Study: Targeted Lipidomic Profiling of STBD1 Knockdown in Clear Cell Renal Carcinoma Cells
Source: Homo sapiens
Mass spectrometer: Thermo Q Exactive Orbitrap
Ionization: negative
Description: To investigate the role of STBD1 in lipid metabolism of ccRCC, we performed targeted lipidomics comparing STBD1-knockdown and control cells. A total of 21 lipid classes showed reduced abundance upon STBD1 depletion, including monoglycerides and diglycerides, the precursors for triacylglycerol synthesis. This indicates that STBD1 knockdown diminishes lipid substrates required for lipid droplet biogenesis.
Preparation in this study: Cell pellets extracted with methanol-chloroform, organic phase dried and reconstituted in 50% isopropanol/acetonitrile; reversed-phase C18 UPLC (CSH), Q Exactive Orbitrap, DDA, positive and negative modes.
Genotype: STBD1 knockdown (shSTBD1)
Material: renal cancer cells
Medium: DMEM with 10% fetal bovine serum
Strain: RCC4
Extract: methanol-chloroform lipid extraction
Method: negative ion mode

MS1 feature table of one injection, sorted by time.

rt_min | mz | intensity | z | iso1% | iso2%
20.50 | 1132.798 | 1.1e5 | - | - | -
20.50 | 986.794 | 8.7e4 | - | - | -
20.50 | 944.809 | 8.6e4 | 1 | 37 | -
20.50 | 784.830 | 8.4e4 | - | - | -
20.50 | 581.513 | 8.0e4 | - | - | -
20.50 | 753.853 | 5.1e4 | - | - | -
20.50 | 1080.783 | 4.5e4 | - | - | -
20.50 | 923.822 | 4.5e4 | - | - | -
20.50 | 221.024 | 4.3e4 | - | - | -
20.50 | 1148.772 | 4.2e4 | - | - | -
20.50 | 945.761 | 4.1e4 | - | - | -
20.50 | 911.808 | 4.1e4 | - | - | -
20.50 | 988.795 | 4.0e4 | - | - | -
20.50 | 566.901 | 3.8e4 | - | - | -
20.50 | 775.832 | 3.7e4 | - | - | -
20.50 | 834.841 | 3.6e4 | - | - | -
20.50 | 915.801 | 3.5e4 | - | - | -
20.50 | 770.864 | 3.4e4 | - | - | -
20.50 | 793.363 | 3.4e4 | - | - | -
20.50 | 396.891 | 3.3e4 | - | - | -
20.50 | 332.922 | 3.1e4 | - | - | -
20.50 | 1190.756 | 3.0e4 | - | - | -
20.50 | 825.819 | 3.0e4 | - | - | -
20.50 | 498.914 | 3.0e4 | - | - | -
20.50 | 1056.782 | 2.9e4 | - | - | -
20.50 | 702.877 | 2.8e4 | - | - | -
20.50 | 239.903 | 2.7e4 | - | - | -
20.50 | 606.872 | 2.4e4 | - | - | -
20.50 | 802.815 | 2.3e4 | - | - | -
20.50 | 692.852 | 2.2e4 | - | - | -
20.50 | 229.181 | 2.1e4 | - | - | -
20.50 | 626.875 | 1.8e4 | - | - | -
20.50 | 838.853 | 1.8e4 | - | - | -
20.53 | 1064.811 | 1.5e5 | - | - | -
20.53 | 650.869 | 1.2e5 | 1 | 32 | -
20.53 | 718.856 | 9.9e4 | 1 | 55 | -
20.53 | 582.881 | 9.8e4 | - | - | -
20.53 | 758.867 | 9.0e4 | - | - | -
20.53 | 786.843 | 8.4e4 | 1 | 81 | 28
20.53 | 1200.786 | 6.9e4 | - | - | -
20.53 | 854.831 | 6.5e4 | 1 | 87 | 63
20.53 | 809.849 | 5.2e4 | - | - | -
20.53 | 852.822 | 5.1e4 | - | - | -
20.53 | 741.863 | 4.8e4 | - | - | -
20.53 | 889.829 | 4.8e4 | - | - | -
20.53 | 1122.768 | 4.7e4 | - | - | -
20.53 | 922.818 | 4.6e4 | - | - | -
20.53 | 783.834 | 4.1e4 | - | - | -
20.53 | 800.847 | 3.9e4 | - | - | -
20.53 | 685.865 | 3.6e4 | - | - | -
20.53 | 759.368 | 3.3e4 | - | - | -
20.53 | 634.889 | 3.3e4 | - | - | -
20.53 | 789.853 | 2.8e4 | - | - | -
20.53 | 762.847 | 2.8e4 | - | - | -
20.53 | 960.790 | 2.6e4 | - | - | -
20.53 | 861.351 | 2.5e4 | - | - | -
20.53 | 203.060 | 2.5e4 | - | - | -
20.53 | 725.374 | 2.1e4 | - | - | -
20.53 | 844.802 | 2.0e4 | - | - | -
20.53 | 830.335 | 2.0e4 | 2 | 149 | -
20.53 | 200.733 | 1.6e4 | - | - | -
20.56 | 826.855 | 1.0e5 | - | - | -
20.56 | 920.807 | 6.0e4 | - | - | -
20.56 | 894.843 | 5.9e4 | - | - | -
20.56 | 962.829 | 5.7e4 | - | - | -
20.56 | 821.841 | 4.9e4 | 1 | 49 | -
20.56 | 990.807 | 4.3e4 | 1 | 78 | -
20.56 | 766.855 | 3.7e4 | - | - | -
20.56 | 1033.793 | 3.1e4 | - | - | -
20.56 | 250.981 | 2.8e4 | - | - | -
20.56 | 827.357 | 2.8e4 | - | - | -
20.56 | 848.816 | 2.5e4 | - | - | -
20.56 | 912.793 | 2.5e4 | - | - | -
20.56 | 318.952 | 2.0e4 | - | - | -
20.56 | 712.839 | 1.6e4 | - | - | -
20.58 | 317.952 | 5.2e4 | - | - | -
20.58 | 863.824 | 3.7e4 | - | - | -
20.58 | 362.876 | 1.7e4 | - | - | -
20.58 | 248.956 | 1.5e4 | - | - | -
20.61 | 1002.778 | 8.9e4 | - | - | -
20.61 | 1070.765 | 5.6e4 | - | - | -
20.61 | 829.830 | 4.7e4 | - | - | -
20.61 | 761.844 | 3.3e4 | - | - | -
20.61 | 454.928 | 3.3e4 | - | - | -
20.61 | 727.849 | 3.2e4 | - | - | -
20.61 | 965.806 | 3.1e4 | - | - | -
20.61 | 693.856 | 3.1e4 | - | - | -
20.61 | 814.792 | 2.9e4 | - | - | -
20.61 | 1206.739 | 2.7e4 | - | - | -
20.61 | 856.774 | 2.7e4 | - | - | -
20.61 | 795.837 | 2.7e4 | - | - | -
20.61 | 776.817 | 2.3e4 | - | - | -
20.61 | 659.863 | 2.2e4 | - | - | -
20.61 | 824.814 | 2.1e4 | - | - | -
20.61 | 820.808 | 1.6e4 | - | - | -
20.61 | 898.825 | 1.5e4 | - | - | -
20.64 | 730.830 | 1.5e5 | 1 | 12 | -
20.64 | 866.804 | 1.4e5 | 1 | 19 | -
20.64 | 662.843 | 1.4e5 | - | - | -
20.64 | 798.817 | 1.4e5 | 1 | 16 | 15
20.64 | 526.867 | 1.3e5 | - | - | -
20.64 | 458.879 | 1.1e5 | - | - | -
20.64 | 934.792 | 1.1e5 | 1 | 26 | -
20.64 | 390.892 | 1.1e5 | - | - | -
20.64 | 882.778 | 3.1e4 | - | - | -
20.64 | 652.814 | 3.1e4 | - | - | -
20.64 | 584.826 | 2.6e4 | - | - | -
20.64 | 532.824 | 2.4e4 | - | - | -
20.64 | 992.751 | 2.3e4 | - | - | -
20.64 | 516.838 | 2.2e4 | - | - | -
20.64 | 1086.739 | 2.1e4 | - | - | -
20.64 | 474.853 | 1.7e4 | - | - | -
20.66 | 594.855 | 1.4e5 | - | - | -
20.66 | 254.917 | 9.9e4 | - | - | -
20.66 | 322.905 | 8.8e4 | - | - | -
20.66 | 788.788 | 3.8e4 | - | - | -
20.66 | 804.773 | 3.6e4 | - | - | -
20.66 | 678.816 | 3.2e4 | - | - | -
20.66 | 736.787 | 3.2e4 | - | - | -
20.66 | 924.763 | 3.2e4 | - | - | -
20.66 | 668.799 | 3.0e4 | - | - | -
20.66 | 600.812 | 3.0e4 | - | - | -
20.66 | 260.874 | 2.7e4 | - | - | -
20.66 | 860.787 | 2.7e4 | - | - | -
20.66 | 610.829 | 2.4e4 | - | - | -
20.66 | 872.759 | 2.3e4 | - | - | -
20.66 | 746.804 | 2.2e4 | - | - | -
20.66 | 464.835 | 2.2e4 | - | - | -
20.66 | 448.851 | 1.6e4 | - | - | -
20.66 | 542.841 | 1.6e4 | - | - | -
20.69 | 238.892 | 4.6e4 | - | - | -
20.69 | 720.801 | 4.0e4 | - | - | -
20.69 | 928.775 | 2.6e4 | - | - | -
20.69 | 792.801 | 2.5e4 | - | - | -
20.69 | 396.848 | 2.1e4 | - | - | -
20.69 | 724.813 | 2.0e4 | - | - | -
20.72 | 656.828 | 2.0e4 | 1 | 51 | -
20.72 | 684.835 | 1.8e4 | - | - | -
20.74 | 616.847 | 1.7e4 | - | - | -
20.93 | 265.148 | 1.4e5 | - | - | -
20.93 | 313.239 | 1.1e5 | 1 | 16 | -
20.93 | 341.270 | 6.3e4 | - | - | -
20.93 | 219.845 | 5.8e4 | - | - | -
20.93 | 311.224 | 5.7e4 | - | - | -
20.93 | 299.920 | 5.5e4 | - | - | -
20.93 | 327.218 | 4.9e4 | - | - | -
20.93 | 339.255 | 4.9e4 | - | - | -
20.93 | 311.203 | 4.2e4 | - | - | -
20.93 | 221.843 | 3.9e4 | - | - | -
20.93 | 236.105 | 3.9e4 | - | - | -
20.93 | 239.950 | 3.5e4 | - | - | -
20.93 | 225.897 | 3.3e4 | - | - | -
20.93 | 326.904 | 3.2e4 | - | - | -
20.93 | 299.223 | 3.2e4 | - | - | -
20.93 | 221.155 | 2.8e4 | - | - | -
20.93 | 788.546 | 2.2e4 | - | - | -
20.93 | 384.863 | 2.1e4 | - | - | -
20.93 | 343.250 | 2.1e4 | - | - | -
20.93 | 325.203 | 2.1e4 | - | - | -
20.93 | 346.872 | 2.0e4 | - | - | -
20.93 | 299.187 | 2.0e4 | - | - | -
20.93 | 287.223 | 1.9e4 | - | - | -
20.93 | 329.234 | 1.9e4 | - | - | -
20.93 | 232.932 | 1.8e4 | - | - | -
20.93 | 341.198 | 1.7e4 | - | - | -
20.93 | 313.203 | 1.7e4 | - | - | -
20.93 | 338.198 | 1.7e4 | - | - | -
20.93 | 309.208 | 1.6e4 | - | - | -
20.93 | 348.870 | 1.5e4 | - | - | -
